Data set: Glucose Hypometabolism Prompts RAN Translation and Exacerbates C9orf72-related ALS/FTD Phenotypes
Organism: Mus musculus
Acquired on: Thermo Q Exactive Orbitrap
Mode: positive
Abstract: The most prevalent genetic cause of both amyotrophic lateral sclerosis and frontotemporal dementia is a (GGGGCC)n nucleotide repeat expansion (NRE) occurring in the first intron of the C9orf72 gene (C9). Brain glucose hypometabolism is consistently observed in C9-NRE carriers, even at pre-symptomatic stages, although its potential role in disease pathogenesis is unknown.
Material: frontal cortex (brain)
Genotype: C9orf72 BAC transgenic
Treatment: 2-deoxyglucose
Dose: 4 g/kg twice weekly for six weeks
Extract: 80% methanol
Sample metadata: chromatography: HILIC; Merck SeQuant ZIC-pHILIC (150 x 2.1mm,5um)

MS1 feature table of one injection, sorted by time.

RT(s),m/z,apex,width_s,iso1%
478,251.138,7.8e4,8,-
478,216.122,7.1e4,13,-
478,251.184,5.7e4,19,-
478,160.133,5.5e4,7,-
478,224.185,3.9e4,21,-
478,116.042,3.5e4,7,-
479,214.090,1.4e5,58,-
479,117.102,1.2e5,17,-
479,84.081,8.3e4,17,-
479,210.112,4.6e4,13,-
481,212.127,3.4e5,24,-
481,166.107,2.8e5,11,-
481,134.117,2.3e5,17,-
481,195.120,2.3e5,20,-
481,103.086,1.4e5,15,-
481,269.123,9.6e4,11,-
481,273.069,7.5e4,11,-
481,362.084,5.4e4,8,-
481,366.176,5.3e4,12,-
481,758.218,5.3e4,8,-
481,139.050,5.2e4,14,-
481,234.133,5.0e4,18,-
481,99.080,4.6e4,6,-
481,208.132,4.5e4,13,-
482,102.066,5.7e5,7,-
482,137.045,4.8e5,43,-
482,227.095,3.7e5,31,-
482,271.139,3.6e5,9,10
482,166.072,8.1e4,15,-
482,461.192,7.4e4,11,-
482,158.165,7.3e4,12,-
482,235.912,6.2e4,12,-
482,143.118,5.3e4,29,-
482,252.143,5.1e4,12,-
482,220.117,4.8e4,7,-
482,162.112,4.6e4,13,-
482,240.108,4.4e4,7,-
482,290.268,4.1e4,11,-
482,126.102,4.0e4,13,-
482,361.168,4.0e4,15,-
482,136.021,3.8e4,14,-
482,216.079,3.7e4,12,-
483,146.980,3.2e5,21,-
483,192.122,2.9e5,12,-
483,268.103,1.5e5,17,-
483,310.175,1.1e5,21,-
483,261.180,9.8e4,18,-
483,172.108,7.0e4,13,-
483,400.243,5.7e4,13,-
483,135.002,5.3e4,11,-
483,228.231,4.9e4,15,-
483,126.091,4.6e4,13,-
483,601.332,4.4e4,9,-
483,170.117,4.1e4,8,-
483,140.070,3.8e4,11,-
484,94.065,5.6e5,14,-
484,112.087,2.9e5,64,-
484,152.070,2.7e5,12,-
484,203.125,1.1e5,11,-
484,157.076,7.6e4,14,-
484,186.098,7.0e4,13,-
484,245.149,6.2e4,9,-
484,385.074,6.0e4,9,-
484,260.196,5.9e4,14,-
484,153.065,5.2e4,11,-
484,192.101,4.6e4,14,-
484,185.092,4.6e4,19,-
484,119.060,4.4e4,11,-
484,239.138,4.3e4,12,-
484,89.071,4.1e4,18,-
484,222.097,3.7e4,9,-
484,439.176,3.5e4,7,-
485,215.138,3.1e5,11,11
485,137.071,2.7e5,17,-
485,213.123,2.7e5,41,14
485,200.175,2.2e5,13,-
485,123.091,9.5e4,19,-
485,233.914,8.6e4,11,-
485,284.159,7.0e4,20,-
485,228.098,6.5e4,6,-
485,112.050,6.4e4,13,-
485,114.055,5.9e4,13,-
485,146.117,5.4e4,11,-
485,128.081,4.2e4,14,-
485,127.050,4.1e4,31,-
485,252.064,3.9e4,13,-
485,140.081,3.9e4,7,-
487,217.118,3.1e5,11,10
487,132.076,3.0e5,17,-
487,260.093,1.6e5,7,-
487,270.144,1.4e5,14,-
487,118.090,9.1e4,5,-
487,196.080,8.7e4,9,-
487,244.078,8.6e4,11,-
487,184.096,8.3e4,12,-
487,156.051,7.2e4,11,-
487,116.063,7.0e4,14,-
487,142.086,6.0e4,18,-
487,119.083,5.6e4,12,-
487,248.081,4.7e4,12,-
